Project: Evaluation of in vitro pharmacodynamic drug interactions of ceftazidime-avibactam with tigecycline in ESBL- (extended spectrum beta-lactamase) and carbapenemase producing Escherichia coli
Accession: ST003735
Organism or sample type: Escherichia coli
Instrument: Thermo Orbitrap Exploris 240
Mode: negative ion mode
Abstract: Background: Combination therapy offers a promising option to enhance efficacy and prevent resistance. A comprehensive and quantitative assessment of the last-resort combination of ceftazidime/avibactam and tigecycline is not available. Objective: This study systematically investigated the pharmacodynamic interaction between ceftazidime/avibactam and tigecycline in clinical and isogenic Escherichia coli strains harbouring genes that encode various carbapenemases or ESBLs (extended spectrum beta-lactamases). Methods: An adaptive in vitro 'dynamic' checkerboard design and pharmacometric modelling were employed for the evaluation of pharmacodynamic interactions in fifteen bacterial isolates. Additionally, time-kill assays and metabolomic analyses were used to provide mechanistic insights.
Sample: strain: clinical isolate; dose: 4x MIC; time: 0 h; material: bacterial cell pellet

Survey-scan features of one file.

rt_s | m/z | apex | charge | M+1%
418 | 146.966 | 1.4e6 | - | -
418 | 134.895 | 9.0e5 | - | -
418 | 155.002 | 3.0e5 | - | -
418 | 136.863 | 2.3e5 | - | -
418 | 194.906 | 2.0e5 | - | -
418 | 135.895 | 1.1e5 | - | -
419 | 106.041 | 5.8e5 | - | -
419 | 89.024 | 4.4e5 | - | -
419 | 109.041 | 8.0e4 | - | -
419 | 116.072 | 2.0e6 | - | -
421 | 171.066 | 7.0e5 | 1 | 9
421 | 73.030 | 6.9e5 | - | -
421 | 167.837 | 3.1e5 | - | -
421 | 169.834 | 2.5e5 | - | -
421 | 209.949 | 2.3e5 | 1 | 11
421 | 163.841 | 2.0e5 | - | -
421 | 171.832 | 1.2e5 | - | -
421 | 208.935 | 3.2e5 | - | -
421 | 286.912 | 1.6e5 | - | -
421 | 103.040 | 1.6e5 | - | -
421 | 210.932 | 1.4e5 | - | -
421 | 190.860 | 1.1e5 | - | -
421 | 187.109 | 1.1e5 | 1 | 17
421 | 232.925 | 9.3e4 | - | -
421 | 235.954 | 8.6e4 | - | -
422 | 165.838 | 2.2e5 | - | -
422 | 179.038 | 1.1e5 | - | -
422 | 89.025 | 4.7e5 | - | -
422 | 136.863 | 2.4e5 | - | -
424 | 61.018 | 2.0e6 | - | -
424 | 201.026 | 1.8e6 | - | -
424 | 127.001 | 2.4e5 | 1 | 5
424 | 170.836 | 2.1e5 | - | -
424 | 158.939 | 1.0e5 | - | -
425 | 119.073 | 9.8e5 | - | -
426 | 114.056 | 6.0e5 | - | -
426 | 187.010 | 1.3e5 | - | -
427 | 61.018 | 2.1e6 | - | -
427 | 60.018 | 1.0e5 | - | -
428 | 114.056 | 1.4e6 | - | -
428 | 136.863 | 2.7e5 | - | -
429 | 89.025 | 5.5e5 | - | -
429 | 125.899 | 8.7e4 | - | -
430 | 267.146 | 1.1e5 | - | -
431 | 261.085 | 1.3e5 | 1 | 14
431 | 247.923 | 3.4e5 | 1 | 7
431 | 231.979 | 1.2e5 | - | -
431 | 217.050 | 9.5e4 | - | -
431 | 253.916 | 8.2e4 | - | -
432 | 242.967 | 2.8e5 | - | -
432 | 179.038 | 1.1e5 | - | -
432 | 89.025 | 5.4e5 | - | -
432 | 249.920 | 4.0e5 | 1 | 6
432 | 142.020 | 1.2e5 | - | -
433 | 197.852 | 1.3e6 | - | -
433 | 254.937 | 8.3e5 | - | -
433 | 176.826 | 6.7e5 | - | -
433 | 202.026 | 3.1e5 | 1 | 17
434 | 114.056 | 1.8e6 | 1 | 5
434 | 195.855 | 1.0e6 | - | -
434 | 146.966 | 7.9e5 | - | -
434 | 252.940 | 7.1e5 | - | -
434 | 235.974 | 4.6e5 | - | -
434 | 256.934 | 3.6e5 | 1 | 10
434 | 199.849 | 2.9e5 | 1 | 17
434 | 277.120 | 1.3e5 | 1 | 18
434 | 196.059 | 1.0e5 | - | -
434 | 194.878 | 1.0e5 | - | -
434 | 156.991 | 9.8e5 | - | -
434 | 240.970 | 5.1e5 | - | -
434 | 123.902 | 3.5e5 | - | -
434 | 244.965 | 1.8e5 | - | -
434 | 283.029 | 1.2e5 | - | -
435 | 137.105 | 4.8e5 | - | -
435 | 73.030 | 4.2e5 | - | -
436 | 118.070 | 1.4e5 | - | -
436 | 192.881 | 8.7e4 | - | -
436 | 217.003 | 7.5e5 | 1 | 7
436 | 136.863 | 3.4e5 | - | -
436 | 199.851 | 2.2e5 | - | -
436 | 247.944 | 1.7e5 | - | -
436 | 229.083 | 1.6e5 | - | -
437 | 234.976 | 3.3e5 | - | -
437 | 189.858 | 1.9e5 | - | -
437 | 125.901 | 1.5e5 | - | -
437 | 236.971 | 1.4e5 | - | -
437 | 249.941 | 9.2e4 | - | -
437 | 369.890 | 9.0e4 | - | -
437 | 242.927 | 8.6e4 | - | -
437 | 134.895 | 8.1e5 | - | -
437 | 261.892 | 3.6e5 | - | -
437 | 365.896 | 2.9e5 | - | -
437 | 367.893 | 2.6e5 | - | -
437 | 263.890 | 2.1e5 | - | -
437 | 232.976 | 1.0e5 | - | -
438 | 153.869 | 9.2e5 | - | -
438 | 201.802 | 7.7e5 | - | -
438 | 193.816 | 4.2e5 | - | -
438 | 297.869 | 1.5e5 | - | -
439 | 132.868 | 2.0e6 | - | -
439 | 187.861 | 2.9e5 | - | -
439 | 190.859 | 1.8e5 | - | -
439 | 160.844 | 1.7e5 | - | -
439 | 173.843 | 8.3e4 | - | -
439 | 61.018 | 2.1e6 | - | -
439 | 174.827 | 1.7e6 | - | -
439 | 153.869 | 1.1e6 | - | -
439 | 134.865 | 1.0e6 | - | -
439 | 155.866 | 7.4e5 | - | -
439 | 136.863 | 5.7e5 | - | -
439 | 175.828 | 5.3e5 | - | -
439 | 164.838 | 4.8e5 | - | -
439 | 178.823 | 2.3e5 | - | -
439 | 183.931 | 2.2e5 | - | -
439 | 166.833 | 1.9e5 | - | -
439 | 173.004 | 1.5e5 | - | -
439 | 172.862 | 1.4e5 | - | -
439 | 138.860 | 1.3e5 | - | -
439 | 157.863 | 1.3e5 | - | -
439 | 154.869 | 1.1e5 | - | -
439 | 171.066 | 1.1e5 | - | -
439 | 192.856 | 1.0e5 | - | -
439 | 86.000 | 9.3e4 | - | -
439 | 178.827 | 7.9e4 | - | -
440 | 189.862 | 3.6e5 | - | -
440 | 167.837 | 3.0e5 | - | -
440 | 299.866 | 2.2e5 | - | -
440 | 191.859 | 1.5e5 | - | -
440 | 172.800 | 1.1e5 | - | -
440 | 193.854 | 1.1e5 | - | -
440 | 316.723 | 7.9e4 | - | -
441 | 259.816 | 7.8e5 | - | -
441 | 169.834 | 2.4e5 | - | -
441 | 258.819 | 1.9e5 | - | -
441 | 256.822 | 1.7e5 | - | -
441 | 221.843 | 1.6e5 | - | -
441 | 253.827 | 1.5e5 | - | -
441 | 206.975 | 1.1e5 | - | -
441 | 212.996 | 1.0e5 | - | -
441 | 261.813 | 9.5e4 | - | -
441 | 213.880 | 7.9e4 | - | -
441 | 219.845 | 3.3e5 | - | -
441 | 194.906 | 3.2e5 | - | -
441 | 186.925 | 2.2e5 | - | -
441 | 135.895 | 2.1e5 | - | -
441 | 297.823 | 1.0e5 | - | -
441 | 168.866 | 9.4e4 | - | -
442 | 134.895 | 1.5e6 | - | -
442 | 173.831 | 1.4e6 | - | -
442 | 166.835 | 1.1e6 | - | -
442 | 203.104 | 8.7e4 | - | -
442 | 159.906 | 8.2e5 | 1 | 9
442 | 94.925 | 5.5e5 | - | -
442 | 179.956 | 1.3e5 | - | -
444 | 119.073 | 8.7e5 | - | -
444 | 134.884 | 1.6e5 | - | -
446 | 132.887 | 1.1e6 | 1 | 10
446 | 146.867 | 8.4e4 | - | -
446 | 152.937 | 2.5e5 | - | -
447 | 336.899 | 2.0e5 | - | -
447 | 206.049 | 1.7e5 | - | -
447 | 170.829 | 1.2e5 | - | -
449 | 311.912 | 2.3e5 | - | -
449 | 236.106 | 1.0e5 | - | -
449 | 60.017 | 1.8e6 | - | -
449 | 167.835 | 1.5e6 | - | -
449 | 330.919 | 1.3e6 | 1 | 23
449 | 161.842 | 9.1e5 | - | -
449 | 172.958 | 9.0e5 | - | -
449 | 312.909 | 8.9e5 | 1 | 27
449 | 171.834 | 8.7e5 | - | -
449 | 173.831 | 8.6e5 | - | -
449 | 300.968 | 3.8e5 | - | -
449 | 215.033 | 3.5e5 | - | -
449 | 209.934 | 3.1e5 | 1 | 16
449 | 329.923 | 2.9e5 | - | -
449 | 254.939 | 2.4e5 | - | -
449 | 277.978 | 1.6e5 | - | -
449 | 265.038 | 1.4e5 | - | -
449 | 259.921 | 1.4e5 | - | -
449 | 241.002 | 1.3e5 | - | -
449 | 175.001 | 1.2e5 | - | -
449 | 217.030 | 1.1e5 | - | -
449 | 440.993 | 1.1e5 | 1 | 23
449 | 253.942 | 9.8e4 | - | -
449 | 360.935 | 9.7e4 | - | -
449 | 260.918 | 9.0e4 | - | -
449 | 216.965 | 8.6e4 | - | -
450 | 92.928 | 1.5e6 | - | -
450 | 198.955 | 1.5e6 | - | -
450 | 210.932 | 1.3e6 | - | -
450 | 293.176 | 1.2e6 | 1 | 19
450 | 94.925 | 1.0e6 | - | -
450 | 276.978 | 9.4e5 | - | -
450 | 250.982 | 9.0e5 | 1 | 5
450 | 159.845 | 8.2e5 | - | -
450 | 258.921 | 7.5e5 | - | -
450 | 280.010 | 7.4e5 | - | -
450 | 232.925 | 5.9e5 | - | -
450 | 276.932 | 4.9e5 | - | -
450 | 278.975 | 3.9e5 | - | -
450 | 288.909 | 2.9e5 | - | -
450 | 329.153 | 2.9e5 | 1 | 18
450 | 241.031 | 2.5e5 | - | -
450 | 196.995 | 2.2e5 | - | -
450 | 197.057 | 1.9e5 | - | -
450 | 222.991 | 1.9e5 | - | -
450 | 169.832 | 1.6e5 | - | -
450 | 380.906 | 1.4e5 | - | -
450 | 317.953 | 1.3e5 | - | -
450 | 222.968 | 1.2e5 | - | -
450 | 287.912 | 1.2e5 | - | -
450 | 200.951 | 1.2e5 | - | -
450 | 328.959 | 1.2e5 | - | -
450 | 170.829 | 1.1e5 | - | -
450 | 186.081 | 1.0e5 | - | -
450 | 236.928 | 9.8e4 | - | -
450 | 256.961 | 9.0e4 | - | -
450 | 404.942 | 8.8e4 | - | -
450 | 273.990 | 8.7e4 | - | -
450 | 251.981 | 8.6e4 | - | -
450 | 356.916 | 8.6e4 | - | -
450 | 292.946 | 7.9e4 | - | -
450 | 176.961 | 7.9e4 | - | -
451 | 316.955 | 7.5e5 | - | -
451 | 197.958 | 4.6e5 | - | -
451 | 173.004 | 3.2e5 | - | -
451 | 319.954 | 2.3e5 | - | -
451 | 251.945 | 1.8e5 | - | -
451 | 174.964 | 1.7e5 | - | -
451 | 199.954 | 1.6e5 | - | -
451 | 166.984 | 1.6e5 | - | -
451 | 250.945 | 1.5e5 | - | -
451 | 262.017 | 1.5e5 | - | -
451 | 318.952 | 1.3e5 | - | -
451 | 280.938 | 1.2e5 | - | -
451 | 299.972 | 9.6e4 | - | -
451 | 411.137 | 9.3e4 | - | -
451 | 433.125 | 8.6e4 | - | -
451 | 170.865 | 8.0e4 | - | -
451 | 185.084 | 5.8e5 | - | -
451 | 244.046 | 2.5e5 | - | -
451 | 275.935 | 1.5e5 | - | -
451 | 169.060 | 1.4e5 | - | -
451 | 243.028 | 1.0e5 | - | -
451 | 321.005 | 9.0e4 | - | -
451 | 317.978 | 7.9e4 | - | -
452 | 180.067 | 1.3e6 | 1 | 10
452 | 222.064 | 9.0e5 | 1 | 4
452 | 286.912 | 6.8e5 | - | -
452 | 133.052 | 5.9e5 | - | -
452 | 321.951 | 2.9e5 | - | -
452 | 275.982 | 2.6e5 | - | -
452 | 154.948 | 2.3e5 | - | -
452 | 323.949 | 2.0e5 | - | -
452 | 300.041 | 1.8e5 | - | -
452 | 319.008 | 1.7e5 | - | -
452 | 231.072 | 1.4e5 | - | -
452 | 368.038 | 1.4e5 | - | -
452 | 72.943 | 1.1e5 | - | -
452 | 233.924 | 9.1e4 | - | -
452 | 170.803 | 8.4e4 | - | -
452 | 221.155 | 8.3e4 | - | -
452 | 211.932 | 8.2e4 | - | -
452 | 60.017 | 1.6e6 | - | -
452 | 314.958 | 1.1e6 | - | -
452 | 252.942 | 5.7e5 | - | -
452 | 282.007 | 5.1e5 | 1 | 11
452 | 220.971 | 3.5e5 | - | -
452 | 313.960 | 3.4e5 | - | -
452 | 260.020 | 3.3e5 | - | -
452 | 315.957 | 3.1e5 | - | -
452 | 234.931 | 2.0e5 | - | -
452 | 203.104 | 1.8e5 | - | -
452 | 431.127 | 1.5e5 | - | -
452 | 328.169 | 1.2e5 | - | -
452 | 308.938 | 1.2e5 | - | -
452 | 281.010 | 1.1e5 | - | -
452 | 96.970 | 9.9e4 | - | -
452 | 168.914 | 8.7e4 | - | -
452 | 364.890 | 8.4e4 | - | -
452 | 246.043 | 8.3e4 | - | -
453 | 229.083 | 1.8e6 | 1 | 10
453 | 94.925 | 1.1e6 | - | -
453 | 185.057 | 2.6e5 | - | -
453 | 199.046 | 2.4e5 | - | -
453 | 96.922 | 1.7e5 | - | -
453 | 268.902 | 1.4e5 | - | -
453 | 434.893 | 8.8e4 | - | -
453 | 154.061 | 8.5e4 | - | -
453 | 166.055 | 8.3e4 | - | -
453 | 276.057 | 8.1e4 | - | -
453 | 302.928 | 8.0e4 | - | -
453 | 164.012 | 7.9e4 | - | -
454 | 306.077 | 9.3e4 | - | -
454 | 140.976 | 8.8e4 | - | -
454 | 117.020 | 8.6e5 | - | -
454 | 257.925 | 1.7e5 | - | -
454 | 70.946 | 1.1e5 | - | -
455 | 170.829 | 1.4e5 | - | -
455 | 277.932 | 9.3e4 | - | -
456 | 145.051 | 1.2e5 | - | -
457 | 128.892 | 2.1e6 | - | -
457 | 217.020 | 1.1e5 | - | -
457 | 83.025 | 5.2e5 | - | -
457 | 154.934 | 2.3e5 | - | -
457 | 144.870 | 9.5e4 | - | -
457 | 173.082 | 8.7e4 | - | -
458 | 224.041 | 3.5e5 | - | -
458 | 302.018 | 1.4e5 | - | -
458 | 183.931 | 1.1e5 | - | -
458 | 170.839 | 9.8e4 | - | -
458 | 223.044 | 8.7e4 | - | -
459 | 193.816 | 1.7e5 | - | -
459 | 185.928 | 1.7e5 | - | -
460 | 156.044 | 1.5e6 | 1 | 4
460 | 183.931 | 8.2e5 | - | -
460 | 249.127 | 1.1e5 | - | -
460 | 211.932 | 9.2e4 | - | -
461 | 164.836 | 2.1e6 | - | -
461 | 255.822 | 1.7e6 | - | -
461 | 132.868 | 1.4e6 | - | -
461 | 141.017 | 1.0e6 | 1 | 5
461 | 259.816 | 6.0e5 | - | -
461 | 180.088 | 1.9e5 | - | -
461 | 221.843 | 1.8e5 | - | -
461 | 263.890 | 1.5e5 | - | -
461 | 240.970 | 1.3e5 | - | -
461 | 258.819 | 1.2e5 | - | -
461 | 119.017 | 9.2e4 | - | -
461 | 116.929 | 7.9e4 | - | -
461 | 257.819 | 1.7e6 | - | -
461 | 156.991 | 3.0e5 | - | -
461 | 219.846 | 2.9e5 | - | -
461 | 123.902 | 1.9e5 | - | -
461 | 235.974 | 1.8e5 | - | -
461 | 253.827 | 1.2e5 | - | -
461 | 256.822 | 1.1e5 | - | -
461 | 146.046 | 9.2e4 | - | -
461 | 127.001 | 8.6e4 | - | -
461 | 297.869 | 8.1e4 | - | -
462 | 173.831 | 9.3e5 | - | -
462 | 136.892 | 4.6e5 | - | -
462 | 265.075 | 2.6e5 | - | -
462 | 500.658 | 1.6e5 | 2 | 31
462 | 206.975 | 1.2e5 | - | -
462 | 299.866 | 1.0e5 | - | -
462 | 201.026 | 1.2e6 | 1 | 14
462 | 141.017 | 1.0e6 | 1 | 5
462 | 159.906 | 9.9e5 | - | -
462 | 211.947 | 5.5e5 | - | -
462 | 158.847 | 4.4e5 | - | -
462 | 210.950 | 4.3e5 | 1 | 18
462 | 217.003 | 3.6e5 | - | -
462 | 261.892 | 1.7e5 | - | -
462 | 189.862 | 1.4e5 | - | -
462 | 132.900 | 1.1e5 | - | -
462 | 170.804 | 9.9e4 | - | -
463 | 186.925 | 3.4e5 | - | -
463 | 179.956 | 2.1e5 | - | -
463 | 161.903 | 1.0e5 | - | -
463 | 242.967 | 9.0e4 | - | -
463 | 297.823 | 8.3e4 | - | -
464 | 166.837 | 6.6e5 | - | -
464 | 194.906 | 2.7e5 | - | -
464 | 172.843 | 1.6e5 | - | -
464 | 160.906 | 9.6e4 | - | -
465 | 61.018 | 1.8e6 | - | -
465 | 278.975 | 1.1e5 | - | -
465 | 119.035 | 9.2e4 | - | -
466 | 234.976 | 1.4e5 | - | -
466 | 174.840 | 1.3e5 | - | -
466 | 275.982 | 8.9e4 | - | -
466 | 312.909 | 4.5e5 | 1 | 24
466 | 336.899 | 1.1e5 | - | -
467 | 154.948 | 9.1e4 | - | -
467 | 129.893 | 2.8e5 | - | -
467 | 133.887 | 8.7e4 | - | -
468 | 128.036 | 1.9e6 | 1 | 6
470 | 133.052 | 2.3e5 | - | -
470 | 142.973 | 1.0e5 | - | -
471 | 72.943 | 1.2e5 | - | -
471 | 140.976 | 8.5e4 | - | -
471 | 70.946 | 1.4e5 | - | -
472 | 145.051 | 3.1e5 | - | -
472 | 99.009 | 9.5e4 | - | -
472 | 68.996 | 8.1e4 | - | -
472 | 60.017 | 9.0e5 | - | -
472 | 83.025 | 8.4e5 | 1 | 4
472 | 187.098 | 2.9e5 | 1 | 11
472 | 173.082 | 2.5e5 | 1 | 10
472 | 159.067 | 1.7e5 | - | -
473 | 112.986 | 5.5e5 | - | -
473 | 131.035 | 3.2e5 | - | -
473 | 88.004 | 1.7e5 | - | -
473 | 215.129 | 8.1e4 | - | -
474 | 198.955 | 6.0e5 | - | -
474 | 73.030 | 5.1e5 | - | -
474 | 116.035 | 2.7e5 | 1 | 13
474 | 112.999 | 1.1e5 | - | -
